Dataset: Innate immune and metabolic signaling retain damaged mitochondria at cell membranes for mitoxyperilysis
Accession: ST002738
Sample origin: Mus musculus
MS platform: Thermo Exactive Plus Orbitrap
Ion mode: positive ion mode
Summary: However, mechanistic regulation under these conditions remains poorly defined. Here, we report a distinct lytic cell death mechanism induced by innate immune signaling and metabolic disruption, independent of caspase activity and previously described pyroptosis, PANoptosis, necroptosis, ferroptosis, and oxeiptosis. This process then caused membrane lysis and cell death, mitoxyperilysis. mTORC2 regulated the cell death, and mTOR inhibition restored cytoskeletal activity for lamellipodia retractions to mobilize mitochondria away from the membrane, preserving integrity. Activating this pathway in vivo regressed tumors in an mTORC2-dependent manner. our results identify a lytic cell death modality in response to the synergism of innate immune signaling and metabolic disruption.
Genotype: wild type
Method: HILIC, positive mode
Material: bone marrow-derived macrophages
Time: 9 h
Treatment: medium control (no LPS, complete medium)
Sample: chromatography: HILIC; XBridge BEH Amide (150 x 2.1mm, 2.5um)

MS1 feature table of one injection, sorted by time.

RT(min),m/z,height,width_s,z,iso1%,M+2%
15.61,72.081,5.8e5,13,-,-,-
15.61,781.038,5.5e5,9,-,-,-
15.61,447.108,4.9e5,9,-,-,-
15.61,576.039,3.6e5,18,-,-,-
15.61,882.066,3.0e5,16,-,-,-
15.61,185.088,2.5e5,27,-,-,-
15.61,185.141,2.4e5,43,-,-,-
15.61,104.981,2.2e5,41,-,-,-
15.65,473.052,3.1e6,9,-,-,-
15.65,719.060,2.3e6,9,-,-,-
15.65,801.063,2.1e6,9,-,-,-
15.65,785.006,2.0e6,9,-,-,-
15.65,791.988,1.9e6,7,-,-,-
15.65,867.008,1.8e6,9,-,-,-
15.65,126.022,1.8e6,9,-,-,-
15.65,702.050,1.6e6,9,-,-,-
15.65,170.985,1.5e6,9,-,-,-
15.65,620.048,1.4e6,9,-,-,-
15.65,711.508,1.4e6,11,2,56,-
15.65,703.004,1.3e6,9,-,-,-
15.65,794.012,1.1e6,11,-,-,-
15.65,455.044,1.0e6,9,-,-,-
15.65,211.012,9.7e5,9,-,-,-
15.65,473.953,9.3e5,9,-,-,-
15.65,391.950,8.9e5,9,-,-,-
15.65,555.956,8.5e5,9,-,-,-
15.65,537.048,7.8e5,7,-,-,-
15.65,319.976,7.5e5,9,-,-,-
15.65,784.053,7.4e5,9,-,-,-
15.65,826.509,7.2e5,9,-,-,-
15.65,637.958,7.2e5,9,-,-,-
15.65,867.510,7.2e5,9,-,-,-
15.65,701.052,7.1e5,9,-,-,-
15.65,170.983,6.3e5,9,-,-,-
15.65,801.964,5.6e5,9,-,-,-
15.65,565.984,5.6e5,9,-,-,-
15.65,420.015,5.0e5,9,-,-,-
15.65,719.961,4.9e5,11,-,-,-
15.65,401.978,4.3e5,11,-,-,-
15.65,557.952,4.0e5,9,-,-,-
15.65,740.487,3.8e5,9,-,-,-
15.65,883.967,3.7e5,9,-,-,-
15.65,475.950,3.7e5,9,-,-,-
15.65,182.081,2.6e5,13,-,-,-
15.65,699.485,2.4e5,9,-,-,-
15.65,189.002,2.2e5,60,-,-,-
15.68,752.509,2.9e6,11,-,-,-
15.68,834.513,2.6e6,11,2,53,-
15.68,793.511,2.4e6,11,1,21,-
15.68,875.514,2.4e6,13,1,23,-
15.68,670.508,1.4e6,11,2,44,-
15.68,876.015,1.0e6,13,2,54,-
15.68,629.506,7.3e5,11,-,-,-
15.68,781.488,5.1e5,9,-,-,-
15.68,863.491,2.5e5,9,-,-,-
15.72,441.297,1.6e6,168,-,-,-
15.72,322.102,1.1e6,11,-,-,-
15.72,309.052,1.1e6,11,-,-,-
15.72,873.532,5.4e5,27,-,-,-
15.72,404.105,5.4e5,9,-,-,-
15.72,791.530,5.2e5,22,-,-,-
15.72,239.161,3.4e5,43,-,-,-
15.72,293.244,2.6e5,25,-,-,-
15.76,390.110,3.1e6,9,-,-,-
15.76,472.114,2.8e6,7,-,-,-
15.76,554.116,1.5e6,7,-,-,-
15.76,636.119,8.2e5,7,-,-,-
15.76,107.070,7.0e5,38,-,-,-
15.76,185.048,5.2e5,70,-,-,-
15.76,747.535,5.0e5,11,-,-,-
15.76,749.491,3.9e5,25,-,-,-
15.76,90.639,2.6e5,34,-,-,-
15.76,199.094,2.5e5,58,-,-,-
15.79,183.099,3.2e6,184,-,-,-
15.79,652.051,2.7e6,11,1,21,-
15.79,406.043,2.6e6,11,1,11,-
15.79,763.019,2.6e6,29,-,-,-
15.79,734.054,2.3e6,11,-,-,-
15.79,242.037,1.6e6,9,-,-,-
15.79,816.057,1.6e6,11,1,25,-
15.79,898.059,7.4e5,11,-,-,-
15.79,754.006,4.5e5,16,-,-,-
15.79,788.535,4.5e5,9,-,-,-
15.79,269.116,4.2e5,11,-,-,-
15.79,185.182,3.2e5,11,-,-,-
15.79,221.115,2.9e5,7,-,-,-
15.79,227.125,2.6e5,31,-,-,-
15.83,720.515,2.5e6,29,1,10,-
15.83,877.010,5.4e5,18,-,-,-
15.83,790.494,4.1e5,16,-,-,-
15.83,748.003,3.6e5,20,-,-,-
15.83,257.172,3.0e5,27,-,-,-
15.83,186.928,2.7e5,38,-,-,-
15.83,830.037,2.4e5,11,-,-,-
15.87,140.068,2.0e6,29,-,-,-
15.87,871.995,8.3e5,25,2,53,-
15.87,268.881,7.1e5,29,-,-,-
15.87,104.964,4.2e5,31,-,-,-
15.87,283.014,4.0e5,29,-,-,-
15.87,212.999,3.0e5,9,-,-,-
15.87,292.959,3.0e5,18,-,-,-
15.87,877.512,2.5e5,14,-,-,-
15.91,761.515,2.8e6,29,-,-,-
15.91,679.513,1.5e6,27,-,-,-
15.91,233.087,1.0e6,9,-,-,-
15.91,315.090,7.2e5,9,-,-,-
15.91,397.093,7.1e5,9,-,-,-
15.91,211.105,5.6e5,9,-,-,-
15.91,643.101,5.4e5,9,-,-,-
15.91,682.019,5.3e5,29,-,-,-
15.91,561.098,3.5e5,11,-,-,-
15.91,713.005,3.4e5,25,-,-,-
15.91,251.136,3.4e5,14,-,-,-
15.91,354.008,3.3e5,36,-,-,-
15.91,708.990,2.9e5,18,-,-,-
15.91,237.109,2.6e5,9,-,-,-
15.91,597.511,2.6e5,16,-,-,-
15.91,479.096,2.4e5,11,-,-,-
15.91,581.984,2.4e5,11,-,-,-
15.91,84.124,2.4e5,23,-,-,-
15.91,751.029,2.3e5,34,-,-,-
15.91,374.962,2.3e5,11,-,-,-
15.95,584.982,5.9e5,16,-,-,-
15.95,543.982,4.3e5,16,-,-,-
15.95,831.994,4.0e5,23,-,-,-
15.95,872.996,3.9e5,20,-,-,-
15.95,268.952,3.7e5,29,-,-,-
15.95,718.977,3.6e5,25,-,-,-
15.95,269.042,3.0e5,16,-,-,-
15.95,253.974,2.9e5,20,-,-,-
15.95,841.981,2.7e5,18,-,-,-
15.95,105.003,2.2e5,7,-,-,-
15.98,269.113,7.5e5,18,-,-,-
15.98,638.512,7.5e5,34,-,-,-
15.98,185.181,5.1e5,16,-,-,-
15.98,105.020,4.5e5,18,-,-,-
15.98,128.953,3.5e5,29,-,-,-
15.98,501.995,3.2e5,27,-,-,-
16.02,493.025,2.4e6,11,-,-,-
16.02,881.056,2.2e6,9,1,26,-
16.02,575.028,2.1e6,11,1,12,-
16.02,799.053,1.8e6,11,1,22,-
16.02,772.005,1.8e6,9,1,21,-
16.02,329.019,1.6e6,11,-,-,-
16.02,116.992,1.5e6,9,-,-,-
16.02,731.004,1.5e6,9,-,-,-
16.02,821.036,1.3e6,9,-,-,-
16.02,813.007,1.3e6,9,-,-,-
16.02,411.022,1.2e6,9,-,-,-
16.02,854.007,1.2e6,9,1,24,-
16.02,277.089,1.2e6,9,-,-,-
16.02,577.045,1.2e6,9,-,-,-
16.02,285.055,1.1e6,23,-,-,-
16.02,657.030,1.1e6,11,-,-,-
16.02,780.033,1.1e6,9,-,-,-
16.02,495.043,1.0e6,11,-,-,-
16.02,244.079,1.0e6,18,-,-,-
16.02,649.002,1.0e6,9,-,-,-
16.02,659.048,1.0e6,9,-,-,-
16.02,471.043,9.8e5,11,-,-,-
16.02,126.974,9.1e5,9,-,-,-
16.02,463.015,8.4e5,14,-,-,-
16.02,862.036,8.4e5,11,2,61,-
16.02,700.993,8.1e5,9,-,-,-
16.02,527.008,7.2e5,9,-,-,-
16.02,618.990,7.0e5,11,-,-,-
16.02,207.024,6.9e5,9,-,-,-
16.02,741.050,6.7e5,9,-,-,-
16.02,545.018,6.4e5,11,-,-,-
16.02,363.001,6.1e5,9,-,-,-
16.02,290.980,5.7e5,11,-,-,-
16.02,608.001,5.6e5,9,-,-,-
16.02,226.987,5.6e5,14,-,-,-
16.02,813.509,5.5e5,9,-,-,-
16.02,709.022,5.4e5,9,-,-,-
16.02,791.024,5.3e5,16,-,-,-
16.02,821.537,5.1e5,9,-,-,-
16.02,247.016,4.7e5,7,-,-,-
16.02,391.057,4.7e5,9,-,-,-
16.02,627.020,4.7e5,16,-,-,-
16.02,750.023,4.7e5,9,-,-,-
16.02,854.509,4.3e5,14,2,64,-
16.02,270.131,4.2e5,14,-,-,-
16.02,698.030,4.2e5,11,-,-,-
16.02,413.039,4.1e5,7,-,-,-
16.02,554.972,3.2e5,9,-,-,-
16.02,566.999,3.0e5,9,-,-,-
16.02,189.013,2.9e5,9,-,-,-
16.02,187.063,2.8e5,25,-,-,-
16.02,309.203,2.7e5,72,-,-,-
16.02,62.982,2.4e5,16,-,-,-
16.02,188.122,2.4e5,11,-,-,-
16.02,800.981,2.2e5,14,-,-,-
16.06,681.016,3.1e6,32,-,-,-
16.06,717.051,2.5e6,11,1,20,-
16.06,638.011,2.0e6,29,1,15,-
16.06,299.008,1.4e6,14,-,-,-
16.06,690.002,1.3e6,11,1,15,-
16.06,106.996,9.6e5,61,-,-,-
16.06,895.009,9.4e5,9,1,30,-
16.06,739.033,8.9e5,11,-,-,-
16.06,445.004,8.4e5,11,-,-,-
16.06,782.995,7.5e5,9,-,-,-
16.06,280.998,7.4e5,16,-,-,-
16.06,536.989,6.9e5,7,-,-,-
16.06,595.974,6.8e5,27,2,43,-
16.06,772.506,6.3e5,16,2,61,-
16.06,677.975,3.9e5,14,-,-,-
16.06,832.026,3.8e5,16,-,-,-
16.06,668.021,3.3e5,11,-,-,-
16.06,371.029,2.7e5,7,-,-,-
16.06,447.020,2.6e5,11,-,-,-
16.06,529.023,2.3e5,29,-,-,-
16.10,845.021,2.8e6,29,-,-,-
16.10,436.011,5.5e5,32,-,-,-
16.10,513.127,5.5e5,9,-,-,-
16.10,455.312,4.2e5,164,1,24,-
16.10,764.021,4.0e5,52,-,-,-
16.10,193.083,3.5e5,18,-,-,-
16.10,762.518,2.9e5,9,-,-,-
16.10,111.092,2.4e5,11,-,-,-
16.10,360.956,2.2e5,9,-,-,-
16.10,499.983,2.2e5,20,-,-,-
16.10,524.963,2.2e5,11,-,-,-
16.14,185.049,4.1e5,13,-,-,-
16.14,184.103,3.3e5,18,-,-,-
16.17,727.049,3.3e6,18,2,46,-
16.17,891.054,2.7e6,20,-,-,-
16.17,686.047,2.6e6,9,2,45,-
16.17,898.090,1.7e6,15,-,-,-
16.17,810.054,7.0e5,15,-,-,-
16.17,633.020,4.4e5,11,-,-,-
16.17,105.021,3.8e5,11,-,-,-
16.21,652.082,2.4e6,13,-,-,-
16.21,693.584,1.5e6,13,-,-,-
16.21,695.089,1.5e6,18,-,-,-
16.21,423.031,8.3e5,11,-,-,-
16.21,281.053,8.0e5,15,-,-,-
16.21,611.582,7.7e5,13,-,-,-
16.21,865.124,7.5e5,9,2,54,-
16.21,669.039,5.0e5,11,-,-,-
16.24,789.659,3.3e6,9,-,-,-
16.24,878.697,2.8e6,9,2,67,-
16.24,477.204,2.8e6,7,-,-,-
16.24,284.066,2.4e6,11,-,-,-
16.24,885.732,2.1e6,7,-,-,-
16.24,871.661,1.9e6,9,1,30,-
16.24,324.096,1.9e6,9,-,-,-
16.24,454.111,1.5e6,9,-,-,-
16.24,445.195,1.4e6,9,-,-,-
16.24,673.690,1.4e6,9,-,-,-
16.24,99.091,1.2e6,9,-,-,-
16.24,157.133,8.2e5,9,-,-,-
16.24,259.072,7.6e5,9,-,-,-
16.24,341.028,7.6e5,11,-,-,-
16.24,88.075,4.6e5,13,-,-,-
16.24,570.079,3.9e5,11,-,-,-
16.24,240.105,3.1e5,9,-,-,-
16.28,584.151,2.8e6,9,2,39,-
16.28,864.124,2.7e6,13,2,66,-
16.28,741.622,2.2e6,11,1,17,-
16.28,261.197,1.5e6,7,-,-,-
16.28,536.115,1.3e6,11,-,-,-
16.28,366.070,9.1e5,13,-,-,-
16.28,351.056,8.1e5,9,-,-,-
16.28,282.944,7.1e5,9,-,-,-
16.28,264.080,6.7e5,9,-,-,-
16.28,131.118,5.4e5,9,-,-,-
16.28,125.935,3.6e5,9,-,-,-
16.32,816.589,1.9e6,15,-,-,-
16.32,775.587,1.8e6,7,-,-,-
16.32,857.589,1.8e6,11,-,-,-
16.32,91.622,4.7e5,18,-,-,-
16.32,694.586,2.6e5,11,-,-,-
16.35,809.051,3.1e6,20,2,49,-
16.35,850.052,2.6e6,11,-,-,-
16.35,645.046,1.3e6,9,2,43,-
16.35,850.553,1.2e6,18,-,-,-
16.35,107.070,1.0e6,31,-,-,-
16.35,299.043,6.9e5,9,-,-,-
16.35,604.046,5.5e5,18,-,-,-
16.35,183.074,2.9e5,15,-,-,-
16.35,312.040,2.6e5,11,-,-,-
16.39,202.068,2.6e6,7,-,-,-
16.39,720.515,2.6e6,43,-,-,-
16.39,408.959,2.0e6,67,-,-,-
16.39,356.062,1.5e6,9,-,-,-
16.39,271.187,3.7e5,38,-,-,-
16.39,299.008,3.0e5,36,-,-,-
16.39,326.055,2.3e5,34,-,-,-
16.39,545.018,2.2e5,32,-,-,-
16.43,500.992,2.2e6,81,-,-,-
16.43,146.019,1.6e6,110,-,-,-
16.43,736.971,1.2e6,36,-,-,-
16.43,818.974,1.0e6,43,-,-,-
16.43,203.052,9.6e5,20,-,-,-
16.43,172.980,9.1e5,81,-,-,-
16.43,268.882,7.2e5,25,-,-,-
16.43,748.989,6.7e5,23,-,-,-
16.43,263.136,5.2e5,43,-,-,-
16.43,790.992,3.9e5,38,-,-,-
16.43,759.977,3.4e5,9,-,-,-
16.43,245.957,3.1e5,36,-,-,-
16.43,841.980,3.1e5,16,-,-,-
16.43,186.928,2.9e5,16,-,-,-
16.43,90.639,2.8e5,9,-,-,-
16.43,82.026,2.6e5,11,-,-,-
16.43,84.123,2.5e5,9,-,-,-
16.47,582.994,1.6e6,43,1,20,-
16.47,654.968,1.5e6,36,1,16,-
16.47,746.999,1.2e6,43,-,-,-
16.47,219.071,7.0e5,9,-,-,-
16.47,82.945,5.7e5,63,-,-,-
16.47,268.950,3.8e5,9,-,-,-
16.47,666.000,3.2e5,20,-,-,-
16.47,831.994,3.1e5,14,-,-,-
16.47,123.003,2.5e5,16,-,-,-
16.47,514.698,2.3e5,14,-,-,-
16.51,638.011,2.5e6,38,1,13,-
16.51,187.119,2.1e6,188,-,-,-
16.51,418.988,2.0e6,81,-,-,-
16.51,187.121,1.2e6,170,-,-,-
16.51,336.985,9.4e5,79,-,-,-
16.51,584.983,9.0e5,25,-,-,-
16.51,829.002,8.5e5,41,1,33,-
16.51,269.113,7.4e5,34,-,-,-
16.51,666.986,6.5e5,41,-,-,-
16.51,91.622,6.2e5,34,-,-,-
16.51,272.005,5.1e5,83,-,-,-
16.51,105.021,4.4e5,23,-,-,-
16.51,820.970,4.2e5,20,-,-,-
16.51,795.008,4.1e5,14,-,-,-
16.51,800.979,3.8e5,11,-,-,-
16.51,328.953,3.4e5,32,-,-,-
16.51,395.079,3.0e5,7,-,-,-
16.51,597.512,2.9e5,63,-,-,-
16.51,499.983,2.8e5,20,-,-,-
16.51,269.047,2.3e5,14,-,-,-
16.51,708.490,2.2e5,18,2,113,-
16.54,490.963,1.8e6,79,-,-,-
16.54,572.965,1.7e6,41,1,14,32
16.54,518.015,8.8e5,76,-,-,-
16.54,209.115,8.4e5,164,-,-,-
16.54,638.512,8.3e5,23,2,39,-
16.54,789.991,8.2e5,41,2,50,-
16.54,492.960,6.5e5,67,-,-,-
16.54,257.054,6.0e5,11,-,-,-
16.54,235.078,5.8e5,9,-,-,-
16.54,836.008,5.3e5,18,2,66,-
16.54,185.180,3.8e5,25,-,-,-
16.54,738.967,3.7e5,27,-,-,-
16.54,872.495,3.4e5,36,2,132,-
16.54,339.056,3.3e5,9,-,-,-
16.54,413.266,2.4e5,14,-,-,-
16.58,246.951,2.0e6,45,-,-,-
16.58,326.956,8.3e5,45,-,-,-
16.58,803.519,6.7e5,34,-,-,-
16.58,718.976,3.6e5,18,-,-,-
16.58,754.005,3.5e5,18,-,-,-
16.58,721.517,3.0e5,27,-,-,-
16.58,84.123,2.5e5,9,-,-,-
16.58,749.990,2.4e5,23,-,-,-
16.58,877.511,2.2e5,20,-,-,-
16.62,679.513,1.5e6,38,1,14,-
16.62,721.016,1.4e6,34,-,-,-
16.62,80.948,1.4e6,92,-,-,-
16.62,595.974,7.2e5,34,-,-,-
16.62,185.049,5.1e5,25,-,-,-
16.62,426.217,5.0e5,110,-,-,-
16.62,656.965,4.7e5,25,-,-,-
16.62,104.964,4.4e5,36,-,-,-
16.62,819.977,2.9e5,16,-,-,-
16.62,354.008,2.9e5,25,-,-,-
16.62,186.928,2.6e5,25,-,-,-
16.62,447.019,2.2e5,18,-,-,-
16.66,664.997,1.3e6,79,-,-,-
16.66,106.996,1.1e6,203,-,-,-
16.66,830.993,7.1e5,25,2,63,-
16.66,707.988,5.3e5,41,-,-,-
16.66,677.975,4.3e5,36,2,75,-
16.66,501.995,3.7e5,41,-,-,-
16.66,491.966,3.6e5,32,-,-,-
16.66,713.005,3.3e5,23,-,-,-
16.66,128.953,3.0e5,36,-,-,-
16.69,871.994,7.5e5,36,-,-,-
16.69,90.977,7.3e5,23,-,-,-
16.69,762.518,4.7e5,34,-,-,-
16.69,749.490,3.8e5,32,-,-,-
16.69,162.951,3.4e5,29,-,-,-
16.69,269.044,3.4e5,32,-,-,-
16.69,239.161,3.4e5,43,-,-,-
16.73,728.010,2.0e6,11,1,15,-
16.73,892.015,1.3e6,11,-,-,-
16.73,269.114,7.8e5,31,-,-,-
16.73,867.515,6.3e5,11,-,-,-
16.73,877.010,4.6e5,27,-,-,-
16.73,307.224,4.0e5,31,-,-,-
16.73,529.023,3.1e5,27,-,-,-
16.73,187.063,3.0e5,56,-,-,-
16.73,155.987,2.6e5,11,-,-,-
